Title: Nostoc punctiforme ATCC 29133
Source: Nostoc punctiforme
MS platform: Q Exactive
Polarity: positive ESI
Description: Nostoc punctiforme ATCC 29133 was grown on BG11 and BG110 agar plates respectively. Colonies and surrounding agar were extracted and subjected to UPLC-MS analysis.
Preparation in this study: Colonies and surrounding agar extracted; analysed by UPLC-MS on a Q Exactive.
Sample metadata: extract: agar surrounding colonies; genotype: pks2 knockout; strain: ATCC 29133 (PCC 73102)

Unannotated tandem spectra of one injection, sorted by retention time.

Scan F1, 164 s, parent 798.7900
90.977:100 96.922:21 106.950:41 112.895:25 122.924:48 158.964:58 226.951:72 242.924:27 245.062:19 322.886:36 390.811:32 390.872:23 412.802:27 458.796:41 458.860:21 464.814:22 480.789:32 548.776:31

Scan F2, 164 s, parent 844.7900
90.977:43 96.922:30 106.951:27 112.896:27 158.964:35 216.922:25 226.950:69 232.895:52 242.924:55 245.062:41 300.894:78 322.885:27 365.104:44 368.880:100 436.867:90 439.141:23 458.859:27 504.855:24

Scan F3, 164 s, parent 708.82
90.977:22 96.922:15 106.951:8 112.896:8 158.963:10 216.922:12 226.950:26 232.892:34 242.925:34 300.894:100 322.885:42 365.104:79 366.108:15 368.880:59 390.871:13 436.868:23 458.796:7 458.858:12

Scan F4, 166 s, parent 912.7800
80.948:7 82.945:3 96.922:11 98.919:6 112.896:11 114.893:6 203.052:3 245.062:31 261.035:5 267.044:5 305.083:20 338.796:3 365.104:100 366.107:11 367.110:3 381.077:6 402.963:7 439.139:9

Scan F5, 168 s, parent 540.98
80.948:20 82.945:7 160.097:2 164.919:5 164.930:6 198.862:4 225.034:2 244.870:3 267.043:2 306.851:4 348.954:8 365.104:100 366.107:15 367.110:2 406.912:3 423.063:2 448.792:3

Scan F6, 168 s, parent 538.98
80.948:27 82.945:4 160.097:3 164.919:6 196.865:5 207.023:2 225.033:2 244.870:3 267.044:2 277.089:2 306.852:4 322.838:4 348.954:6 363.031:3 365.104:100 366.107:11 406.912:2 423.062:3

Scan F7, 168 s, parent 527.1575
96.922:2 164.920:21 164.930:19 166.915:3 207.023:5 225.034:11 244.870:2 277.088:2 302.826:3 303.044:2 306.862:3 310.976:2 326.982:2 344.989:5 347.093:4 351.064:3 365.104:11 527.156:100

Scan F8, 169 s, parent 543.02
164.930:20 207.023:32 225.034:69 229.005:16 247.015:13 265.026:27 304.974:18 306.856:14 328.842:17 348.954:18 360.953:15 362.931:16 363.031:25 365.104:100 366.107:14 391.057:24 409.067:34 427.078:19

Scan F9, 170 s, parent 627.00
164.919:29 207.023:62 225.034:100 264.982:46 266.978:29 282.992:34 284.876:21 284.989:20 348.954:22 365.104:36 388.946:43 391.057:13 409.067:27 427.078:20 428.899:14 431.050:13 446.905:34 449.060:21

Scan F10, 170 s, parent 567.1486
135.002:5 164.919:4 207.023:64 208.027:4 225.033:100 226.037:7 348.954:9 365.104:6 366.965:4 370.939:4 388.946:25

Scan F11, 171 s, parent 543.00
164.918:13 180.893:22 180.904:18 207.023:43 225.034:100 229.005:23 247.015:26 265.026:53 304.974:33 342.941:31 348.954:13 360.952:37 362.932:24 363.031:42 365.104:54 391.057:35 409.068:47 427.078:29

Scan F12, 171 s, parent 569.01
104.992:4 135.002:7 164.919:13 189.013:2 207.023:69 208.027:6 225.033:100 226.037:10 227.038:2 277.090:3 348.953:29 365.103:13 366.965:10 370.939:11 388.946:81 389.948:5 402.958:3 406.958:3

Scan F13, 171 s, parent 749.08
203.051:2 207.023:5 225.034:9 304.974:2 306.969:2 348.955:12 365.104:2 366.968:12 370.943:11 388.950:100 389.953:6 406.960:4 409.067:2 427.075:4 449.059:4 532.989:2 551.002:12 569.014:10

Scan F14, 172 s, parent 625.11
164.919:96 164.929:13 207.023:57 225.033:100 262.885:32 264.981:74 282.992:57 284.875:16 344.984:20 348.954:17 365.104:42 388.946:27 407.021:13 425.032:44 426.036:12 443.045:25 444.047:11 446.906:26

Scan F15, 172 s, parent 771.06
203.051:31 207.023:27 225.034:57 229.005:7 247.016:7 265.025:11 277.089:13 348.954:10 365.105:7 388.947:100 391.057:9 409.067:25 427.078:28 433.304:7 554.974:8 572.978:27 590.991:31 591.992:7

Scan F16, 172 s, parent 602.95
145.049:9 164.919:35 203.052:9 207.023:43 222.887:21 225.034:100 244.869:24 304.973:79 306.971:31 348.955:8 365.103:34 385.040:29 386.799:13 388.955:36 403.049:26 409.068:18 422.887:8 427.077:15

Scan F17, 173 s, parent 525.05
164.920:100 164.931:41 166.916:2 207.023:4 225.033:13 326.978:10 344.987:19

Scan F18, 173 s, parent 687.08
92.046:11 164.920:100 164.930:47 207.023:24 225.033:52 247.015:13 265.025:18 304.973:14 306.853:21 326.977:13 328.842:18 344.987:25 365.105:11 391.057:13 409.067:30 427.077:17 449.062:10 490.888:16

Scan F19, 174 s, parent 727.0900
92.040:7 118.960:3 149.828:3 164.920:13 173.794:4 195.117:3 203.052:12 225.033:15 227.817:3 284.871:5 306.849:3 348.955:77 365.104:4 366.966:100 382.941:4 516.491:4 589.810:3 716.373:3

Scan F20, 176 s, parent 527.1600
92.047:5 164.919:87 164.930:20 166.916:5 184.949:9 207.024:9 225.034:24 296.866:8 302.020:13 329.083:4 344.986:10 347.094:14 348.956:5 349.110:12 365.104:29 393.031:4 411.044:7 527.156:100

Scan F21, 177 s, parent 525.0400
92.046:7 164.920:100 164.930:22 180.893:9 184.948:3 225.034:13 296.864:9 302.019:4 306.849:16 326.978:7 344.982:16 346.007:3 347.093:7 349.109:4 360.946:4 365.103:17 505.115:8 523.125:4

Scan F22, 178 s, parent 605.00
92.039:22 139.866:3 142.938:16 145.049:5 164.919:100 184.949:4 225.035:4 262.888:24 304.991:8 306.850:39 365.105:74 366.108:8 426.803:6 523.126:5 525.139:20 526.138:5 541.570:5

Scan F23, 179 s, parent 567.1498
142.938:12 160.096:7 164.920:49 207.023:51 225.034:100 284.869:10 296.865:7 306.852:27 316.984:6 329.083:29 334.994:6 342.940:6 347.092:10 349.109:10 365.106:12 388.946:10 402.959:7 452.995:8

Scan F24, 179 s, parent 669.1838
85.029:37 127.039:29 145.049:71 163.059:22 164.920:43 225.033:6 284.869:11 306.852:11 329.083:9 349.107:8 397.031:7 420.787:6 473.124:94 474.129:21 474.876:7 503.313:7 525.140:11 669.183:100

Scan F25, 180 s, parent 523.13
142.938:6 164.919:100 180.893:16 225.034:7 301.058:17 306.852:40 342.942:43 344.980:6 347.093:18 349.072:6 360.948:36 363.087:22 365.103:6 385.040:7 485.356:7 505.113:70 506.120:15 523.122:74

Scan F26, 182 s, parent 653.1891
92.047:11 164.919:30 185.041:22 203.051:6 207.023:21 284.871:6 315.115:8 329.084:5 338.961:5 342.941:30 360.948:13 393.033:18 440.905:22 473.123:25 474.891:6 490.886:5 509.143:5 653.186:100

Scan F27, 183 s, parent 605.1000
142.938:8 164.920:49 185.041:10 203.052:4 207.024:7 262.886:23 296.866:11 342.937:57 343.940:10 344.938:6 346.963:8 365.103:18 381.098:14 425.007:9 443.018:12 488.960:8 525.141:100 526.144:22

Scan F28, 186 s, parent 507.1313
112.050:1 149.023:1 164.919:1 185.042:1 201.036:1 207.023:1 266.073:1 302.018:1 329.083:2 342.938:1 346.008:1 347.093:1 363.088:16 364.091:2 445.130:1 461.124:2 463.140:1 507.130:100

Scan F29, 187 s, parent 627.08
127.039:4 145.049:5 164.919:2 270.986:2 363.088:3 507.130:100 508.134:24 529.112:26 530.115:6 547.122:17 548.123:4

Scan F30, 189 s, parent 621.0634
92.046:8 164.920:5 185.041:3 270.985:4 339.154:3 342.939:5 360.948:6 379.055:10 397.066:14 405.068:3 436.895:3 477.019:11 502.071:3 507.132:4 523.095:100 524.096:29 541.108:12 621.057:4

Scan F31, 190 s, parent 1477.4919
127.039:22 145.049:71 163.059:20 271.080:5 289.090:10 325.111:100 326.116:9

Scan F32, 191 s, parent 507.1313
80.948:2 92.047:1 164.919:3 207.024:4 216.906:1 270.985:3 302.018:1 324.930:1 329.083:3 342.940:4 347.093:1 363.089:15 364.092:2 385.042:1 444.988:1 456.894:1 461.123:2 507.130:100

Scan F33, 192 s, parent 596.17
270.985:25 272.064:13 320.955:4 342.938:9 344.086:23 353.090:60 357.067:4 393.134:52 425.111:25 434.116:100 434.900:9 435.118:10 498.971:12 506.138:8 515.143:62 516.145:13 548.952:4 596.169:57

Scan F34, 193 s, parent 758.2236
185.041:8 207.023:22 344.086:44 425.112:20 434.116:40 506.137:39 515.142:61 516.148:8 587.164:11 596.168:93 596.672:46 597.171:24 618.101:9 668.694:9 677.190:71 677.698:31 678.192:21 758.222:100

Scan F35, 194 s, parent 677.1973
160.096:6 207.024:11 272.065:5 344.084:30 353.090:41 425.115:32 434.115:74 480.937:5 506.136:8 515.068:10 515.141:100 516.148:6 562.856:6 587.163:20 596.169:93 596.673:35 597.170:27 677.195:76

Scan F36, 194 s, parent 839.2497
207.023:11 344.084:31 425.111:48 434.116:27 506.139:38 515.142:49 587.169:39 596.166:51 596.670:22 597.169:10 677.197:57 677.698:25 678.196:11 749.215:28 758.220:37 758.723:37 759.227:32 839.245:100

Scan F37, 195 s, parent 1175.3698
92.047:11 451.181:4 457.372:4 511.723:3 755.120:4 1175.363:100

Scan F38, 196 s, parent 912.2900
127.039:25 142.175:3 145.049:64 185.041:25 289.089:7 325.112:100 326.115:12 347.094:45 348.099:7 468.164:6 509.145:35 671.198:33 833.252:24 852.708:7

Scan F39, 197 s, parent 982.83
145.049:60 163.060:11 289.089:4 325.111:100 326.114:19 347.094:3 487.163:9 613.686:2 706.289:2 904.239:2 923.276:18 923.784:11 924.775:2

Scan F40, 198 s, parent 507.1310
142.938:12 164.920:12 174.038:48 246.976:4 264.985:5 270.986:8 288.996:4 296.862:5 302.018:9 312.835:5 363.089:15 364.847:12 382.858:10 406.895:4 410.889:4 424.908:5 505.114:3 507.130:100

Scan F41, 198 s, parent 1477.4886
127.039:20 145.049:74 146.052:2 163.060:21 271.080:6 289.090:8 325.111:100 326.116:10

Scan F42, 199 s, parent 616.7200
220.915:15 270.986:5 284.868:17 296.863:7 300.833:12 318.844:21 374.839:9 396.878:5 398.800:9 404.818:13 410.796:7 420.782:100 422.783:5 428.803:21 430.803:6 452.898:11 476.838:9 494.846:7

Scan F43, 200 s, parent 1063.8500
146.052:2 163.060:6 271.078:2 289.091:8 325.111:100 326.115:13 347.095:3 487.164:11 509.146:3 690.761:2 868.802:2 1004.298:13 1004.810:16 1005.306:9 1005.809:3

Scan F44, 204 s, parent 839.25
270.985:15 344.086:14 353.091:14 425.112:29 434.117:23 506.135:33 515.140:26 587.166:22 596.168:50 596.672:20 668.191:23 677.195:72 677.697:41 678.200:18 749.217:16 758.221:54 758.725:26 839.246:100

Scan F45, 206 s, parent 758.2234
270.984:24 344.085:27 353.089:19 425.112:32 434.116:42 506.138:45 515.143:58 516.143:11 587.161:22 587.665:14 596.169:84 596.671:34 597.173:20 668.188:12 677.193:61 677.697:35 678.195:13 758.219:100

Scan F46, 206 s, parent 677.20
270.984:49 344.085:11 353.090:52 364.949:11 384.916:24 425.109:38 428.880:25 434.117:64 506.136:10 512.963:32 515.139:78 556.923:12 587.165:11 595.147:13 596.167:77 596.671:39 597.168:10 677.196:100

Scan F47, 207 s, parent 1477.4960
127.038:21 145.049:75 146.053:2 163.059:31 253.069:3 271.081:4 289.090:11 325.111:100 326.115:11 484.150:2

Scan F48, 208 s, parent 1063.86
163.059:5 289.090:6 325.111:100 326.115:15 347.094:6 487.166:10 509.147:4 1004.308:13 1004.807:12 1005.300:7

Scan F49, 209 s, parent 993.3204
145.049:46 185.041:21 289.091:9 325.074:4 325.111:100 326.114:10 347.093:53 348.095:4 509.149:26 671.198:24 672.205:5 689.205:4 833.246:22 834.263:5 851.259:4 871.239:10 931.720:4 991.745:4

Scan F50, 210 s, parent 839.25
425.111:35 434.116:23 506.137:34 515.142:28 587.163:28 587.666:16 596.170:42 596.668:25 668.186:14 677.193:68 677.696:44 678.193:23 749.211:14 749.719:17 758.221:39 758.724:33 759.227:21 839.248:100

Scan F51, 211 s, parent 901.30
127.039:19 145.049:51 163.060:11 172.883:4 271.082:2 289.092:4 325.111:100 326.116:13 347.093:3 458.905:2 487.165:9 499.723:2 509.146:3 684.742:3 842.258:4 842.758:3

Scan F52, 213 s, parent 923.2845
270.986:2 349.065:2 409.461:2 416.280:2 451.073:6 499.251:2 509.876:2 585.127:2 597.172:3 597.271:2 678.196:3 759.224:10 840.250:7 842.255:6 842.757:2 921.283:12 921.776:8 923.281:100

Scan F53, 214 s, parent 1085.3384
325.110:6 347.093:5 511.120:2 597.171:2 759.213:2 862.961:2 879.225:2 921.281:2 921.767:2 1001.795:2 1002.804:2 1003.299:3 1004.307:3 1004.812:5 1005.302:2 1013.311:2 1083.330:2 1085.335:100

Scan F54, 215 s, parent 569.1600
85.059:14 91.040:3 107.041:8 127.039:2 145.049:3 254.054:16 263.059:21 326.074:100 327.075:8 363.058:3 416.105:13 436.907:3 479.118:5

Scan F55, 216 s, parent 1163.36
325.111:16 587.163:14 668.188:17 677.194:18 749.214:13 758.220:17 758.722:13 839.244:22 839.746:14 920.271:23 920.773:18 1001.301:41 1001.800:32 1002.298:18 1082.327:28 1082.827:27 1083.324:15 1163.354:100

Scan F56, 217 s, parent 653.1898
85.059:18 92.046:3 107.041:8 118.834:2 160.096:2 173.960:2 270.986:1 293.358:2 417.436:2 436.909:3 458.515:2 473.124:26 473.449:2 474.130:3 509.148:8 540.418:2 623.417:2 653.187:100

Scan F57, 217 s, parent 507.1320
85.059:28 87.054:2 92.039:2 107.041:7 164.920:3 172.883:2 270.985:2 329.082:3 354.952:9 356.944:4 363.089:14 363.128:2 364.090:2 364.907:2 423.075:3 461.124:3 488.968:4 507.130:100

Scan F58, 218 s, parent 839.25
145.049:7 344.086:10 353.091:11 425.110:20 434.116:28 506.138:28 515.144:30 596.168:29 596.669:22 597.169:15 668.186:8 677.192:67 677.696:19 678.195:8 758.216:46 758.732:6 793.010:6 839.245:100

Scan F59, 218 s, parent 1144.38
163.060:5 289.089:7 325.111:100 326.114:14 487.165:15 649.217:2 1041.285:4 1085.334:6 1085.835:8

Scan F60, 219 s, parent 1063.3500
163.059:3 271.078:2 289.090:6 325.111:100 325.150:3 326.115:12 347.094:5 487.165:11 717.179:2 960.749:2 961.250:2 1004.303:7 1004.799:5

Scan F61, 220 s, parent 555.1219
85.059:6 160.097:2 365.074:100 366.077:14 383.084:52 384.088:8 509.116:32 510.119:9

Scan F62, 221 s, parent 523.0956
85.059:21 112.050:5 136.061:2 213.006:5 273.027:8 278.007:6 303.038:2 363.124:34 364.128:5 379.053:52 380.048:9 381.046:13 397.064:52 398.072:9 420.078:5 428.851:6 436.905:5 523.095:100

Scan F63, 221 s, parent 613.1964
69.034:22 85.029:19 85.059:6 97.029:36 127.039:94 128.042:7 145.049:100 146.052:8 163.059:11 241.070:10 253.069:11 271.080:7 307.101:6 326.074:12 493.151:31 494.150:6 507.130:6 529.109:7

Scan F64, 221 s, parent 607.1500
85.059:2 365.073:5 379.053:12 383.082:2 397.064:15 463.042:7 523.095:100 524.099:21 525.099:2 541.105:3

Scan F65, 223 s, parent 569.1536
97.029:3 127.039:7 145.049:7 254.053:3 263.059:9 326.074:43 327.077:4 335.080:3 363.124:3 379.053:6 397.064:7 416.106:14 479.121:6 523.095:100 524.098:24 525.101:4 527.087:3 569.153:7

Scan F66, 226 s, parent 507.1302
86.097:1 133.060:1 136.062:1 137.046:1 176.091:1 201.035:1 217.081:1 301.048:1 319.060:1 329.084:2 347.091:1 363.088:17 364.092:2 381.085:1 461.123:2 505.114:1 507.129:100

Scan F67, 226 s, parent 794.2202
127.039:25 145.049:22 326.074:100 398.095:80 416.105:59 479.121:65 551.142:71 551.644:36 569.153:85 569.654:43 570.156:15 632.168:18 641.173:17 704.189:34 704.689:21 722.199:23 722.701:15 794.220:95

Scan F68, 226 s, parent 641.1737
127.039:9 145.049:6 254.054:8 263.059:15 326.074:100 327.077:8 336.087:7 398.095:79 399.097:9 416.106:49 417.109:6 479.121:14 488.127:11 551.142:22 551.644:10 569.152:13 569.654:8 641.172:20

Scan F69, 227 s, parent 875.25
326.074:100 407.100:10 416.106:39 479.122:98 480.125:13 525.110:11 569.153:57 569.655:29 570.159:14 632.168:67 632.670:36 633.170:15 722.200:49 722.701:32 723.203:13 785.215:19 785.718:16 875.246:59

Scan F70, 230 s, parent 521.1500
85.059:6 91.057:3 97.029:4 145.060:7 167.055:5 182.089:7 197.041:5 299.060:8 343.099:4 347.093:89 348.096:13 363.125:8 379.054:11 397.064:10 477.154:10 480.897:8 498.911:5 521.145:100

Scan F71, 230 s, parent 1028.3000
326.074:99 416.108:21 479.121:100 480.124:23 560.148:9 569.151:58 632.168:94 632.672:60 722.201:69 722.706:30 785.216:51 785.718:29 875.243:43 875.746:34 876.252:19 938.262:28 938.765:9 1028.289:67

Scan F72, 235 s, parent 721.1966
127.039:100 145.049:67 173.044:17 326.074:77 343.077:13 398.095:82 407.100:37 415.100:23 416.105:20 479.121:67 551.144:52 551.645:24 560.146:22 560.652:15 632.168:40 632.667:25 685.146:86 686.153:25

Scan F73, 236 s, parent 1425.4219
122.898:1 130.107:1 182.044:1 213.228:1 635.182:5 653.943:1 669.183:14 670.183:2 779.221:7 813.224:2 975.277:31 976.269:10 1085.308:8 1086.329:2 1247.350:2 1281.367:7 1282.387:2 1425.412:100

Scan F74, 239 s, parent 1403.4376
97.028:41 127.039:100 145.049:78 163.059:18 179.055:11 229.070:8 241.070:20 253.069:49 271.080:27 289.089:19 307.101:69 308.104:4 373.112:3 385.112:5 397.110:3 415.123:8 433.134:4 451.142:3
